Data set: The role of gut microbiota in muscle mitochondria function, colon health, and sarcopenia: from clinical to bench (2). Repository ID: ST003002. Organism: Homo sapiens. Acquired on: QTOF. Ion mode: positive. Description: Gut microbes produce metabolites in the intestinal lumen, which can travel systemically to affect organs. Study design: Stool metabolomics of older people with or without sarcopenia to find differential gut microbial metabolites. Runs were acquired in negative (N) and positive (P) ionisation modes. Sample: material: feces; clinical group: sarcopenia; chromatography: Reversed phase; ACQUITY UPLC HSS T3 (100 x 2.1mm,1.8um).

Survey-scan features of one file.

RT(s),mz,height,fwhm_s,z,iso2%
108,120.081,2.2e5,3,1,-
108,166.087,1.6e5,3,1,-
108,103.054,1.7e4,3,1,-
108,131.049,6.5e3,3,1,-
108,264.054,4.5e3,3,1,-
108,107.049,4.1e3,3,1,-
108,77.039,4.0e3,4,-,-
108,149.060,2.4e3,4,-,-
108,79.055,2.0e3,4,-,-
108,93.070,1.5e3,4,-,-
109,91.055,1.9e3,4,-,-
109,204.033,1.4e3,4,-,-
110,150.092,4.3e3,4,1,-
111,178.123,2.6e3,9,-,-
111,167.056,9.1e3,3,1,-
111,269.149,4.3e3,4,1,-
111,188.128,1.9e3,3,-,-
112,127.050,3.1e3,3,-,-
112,233.149,2.6e3,5,1,-
112,243.134,2.1e3,6,1,-
112,285.181,1.7e3,3,-,-
113,261.144,2.5e3,5,1,-
113,203.139,1.4e3,5,-,-
114,154.050,2.8e3,4,-,-
114,288.123,2.1e3,4,1,-
114,281.149,1.4e3,6,-,-
116,238.119,6.5e3,3,-,-
116,277.127,4.8e3,3,1,-
116,255.144,3.0e3,3,1,-
116,308.171,2.5e3,4,-,-
117,100.076,1.0e5,3,1,-
117,122.057,3.0e3,3,-,-
117,198.044,2.5e3,3,-,-
118,242.113,5.1e3,4,1,-
118,239.137,3.1e3,4,-,-
118,217.155,2.7e3,3,-,-
118,199.144,2.2e3,3,-,-
118,282.169,1.5e3,3,1,-
120,208.133,2.7e3,4,-,-
120,231.170,6.9e3,4,1,-
120,279.134,2.4e3,6,1,-
120,448.204,1.9e3,5,1,-
121,223.144,2.3e3,5,-,-
121,227.102,1.4e3,4,-,-
121,217.104,6.3e3,3,-,-
121,195.122,3.0e3,3,-,-
122,182.079,3.0e3,3,-,-
123,196.097,1.5e3,4,-,-
123,220.118,2.6e4,3,1,2
123,242.100,1.6e4,3,1,-
123,203.175,1.3e4,4,1,-
123,185.164,2.9e3,4,1,-
123,258.069,1.6e3,4,-,-
124,237.124,1.7e3,3,-,-
125,354.151,6.0e3,3,1,9
125,269.186,1.5e3,4,-,-
126,457.131,3.3e3,10,-,-
126,295.165,2.2e3,4,1,-
126,452.175,1.4e3,9,-,-
127,218.081,1.9e3,4,-,-
130,244.096,3.6e3,4,1,-
130,213.098,2.3e3,3,-,-
131,231.170,2.5e4,3,1,-
131,203.175,7.0e3,3,1,-
131,72.081,1.8e3,4,-,-
131,253.153,1.6e3,4,-,-
131,174.091,7.7e3,5,1,-
131,274.107,2.2e3,3,-,-
132,293.159,1.7e3,4,-,-
133,230.118,1.5e4,4,1,-
133,237.124,2.8e3,3,1,-
133,295.175,1.9e3,3,-,-
133,255.133,1.8e3,4,1,-
133,116.071,1.4e3,17,-,-
134,229.154,5.3e3,14,1,-
134,308.197,3.0e3,3,1,-
135,188.067,2.7e4,3,1,-
135,245.088,1.1e4,3,1,-
135,267.070,7.3e3,2,1,-
135,170.056,6.0e3,3,-,-
135,222.087,4.9e3,3,1,-
135,184.133,1.7e3,4,-,-
135,185.129,1.6e3,4,-,-
136,282.120,1.5e3,3,-,-
137,187.145,6.4e4,3,1,1
137,209.126,2.2e4,3,-,-
137,145.134,1.2e4,3,1,-
137,86.097,5.9e3,3,-,-
137,283.165,5.8e3,3,1,-
137,128.107,3.5e3,3,-,-
137,225.100,1.6e3,3,-,-
137,336.191,1.4e3,4,1,-
138,216.102,1.6e3,4,-,-
138,275.110,1.4e3,3,-,-
139,237.160,2.6e3,4,-,-
139,197.067,5.0e3,3,1,-
139,346.165,1.5e3,3,1,-
140,187.180,2.9e3,3,-,-
141,210.129,6.4e3,3,1,-
141,192.095,5.9e3,3,-,-
141,193.102,3.1e3,3,-,-
142,191.089,1.4e3,3,-,-
143,261.131,2.7e4,2,1,-
143,239.149,1.6e4,2,1,2
143,188.070,1.6e4,3,1,-
143,205.097,8.8e3,3,1,-
143,277.105,2.9e3,2,1,-
143,256.176,1.6e3,3,-,-
144,231.170,3.7e3,3,1,-
144,185.012,1.4e3,3,-,-
145,222.087,3.9e3,3,1,-
145,209.128,2.8e3,4,-,-
146,200.047,1.0e4,3,1,25
146,154.042,8.1e3,3,1,31
148,181.072,3.3e3,3,-,-
148,249.123,1.4e3,4,-,-
149,299.171,3.6e3,4,1,-
150,187.181,8.0e4,3,1,-
150,86.097,5.2e3,4,-,-
150,170.154,2.3e3,3,-,-
152,100.076,4.0e3,3,-,-
153,325.175,1.9e3,4,1,-
153,265.155,2.3e3,4,-,-
154,253.114,1.5e3,2,-,-
157,245.186,5.0e3,3,1,-
157,319.135,1.6e3,3,-,-
157,316.222,1.4e3,4,-,-
158,295.165,1.5e4,3,1,-
158,271.165,1.7e3,11,1,-
158,285.144,1.5e3,3,-,-
159,293.149,1.4e3,3,-,-
160,305.157,3.5e4,3,1,2
160,300.201,1.7e4,3,1,-
160,283.175,1.5e4,3,1,-
160,321.131,3.7e3,3,1,-
161,248.114,5.5e3,3,1,-
163,201.159,1.4e4,2,1,-
163,223.142,5.0e3,2,1,-
163,145.134,1.9e3,3,-,-
164,288.123,1.5e3,3,-,-
165,244.133,6.3e3,3,1,-
165,319.165,2.5e3,4,1,-
166,114.092,3.0e3,3,-,-
166,245.186,7.7e3,3,1,-
166,210.113,3.7e3,3,-,-
169,298.097,3.9e3,3,1,-
170,196.097,4.6e3,3,-,-
170,310.146,1.6e3,3,-,-
170,322.212,1.7e3,3,1,-
171,218.175,2.4e3,3,-,-
172,221.165,1.9e3,3,-,-
173,307.176,2.5e3,4,-,-
173,344.228,1.7e4,3,1,-
173,349.183,1.4e4,2,1,3
173,327.201,4.1e3,3,1,-
173,365.157,2.3e3,3,-,-
175,335.160,1.4e3,4,1,-
176,234.133,2.2e3,3,-,-
176,256.115,1.7e3,3,-,-
176,188.107,4.7e3,5,1,-
177,263.139,3.0e3,4,1,-
178,266.175,2.0e3,3,1,-
179,271.238,1.6e3,3,1,-
179,336.228,1.5e3,3,-,-
180,195.088,3.1e3,3,1,-
180,245.186,2.0e3,3,-,-
181,512.317,1.7e3,4,1,-
182,110.065,1.3e4,3,1,-
182,82.071,2.5e3,3,-,-
182,185.097,2.1e3,2,-,-
184,229.097,2.4e3,3,-,-
185,388.254,1.5e4,2,1,-
185,393.209,8.7e3,2,1,-
185,231.113,5.5e3,3,1,-
185,158.096,2.9e3,3,1,-
185,409.183,1.4e3,3,-,-
185,185.107,2.9e3,3,1,-
187,239.139,2.4e3,4,-,-
189,387.155,3.1e3,3,1,-
190,244.096,2.1e3,3,1,-
190,231.113,1.8e3,3,-,-
191,183.093,1.7e3,12,1,-
192,248.164,1.6e3,4,-,-
194,512.318,1.7e3,4,1,-
195,432.280,1.4e4,2,1,-
195,437.235,5.6e3,3,1,-
195,215.175,1.8e3,3,-,-
199,235.182,8.7e5,4,1,-
199,86.097,4.2e4,4,1,-
200,257.162,2.8e3,4,1,-
203,347.123,1.4e3,3,-,-
203,476.306,1.2e4,2,1,-
203,481.261,4.8e3,2,1,-
203,163.076,2.3e3,3,-,-
203,247.058,1.5e3,2,-,-
206,290.175,7.0e3,3,1,-
207,232.154,1.5e3,3,-,-
208,254.136,1.5e3,3,-,-
208,560.326,1.7e3,3,1,-
210,239.120,1.8e3,5,1,-
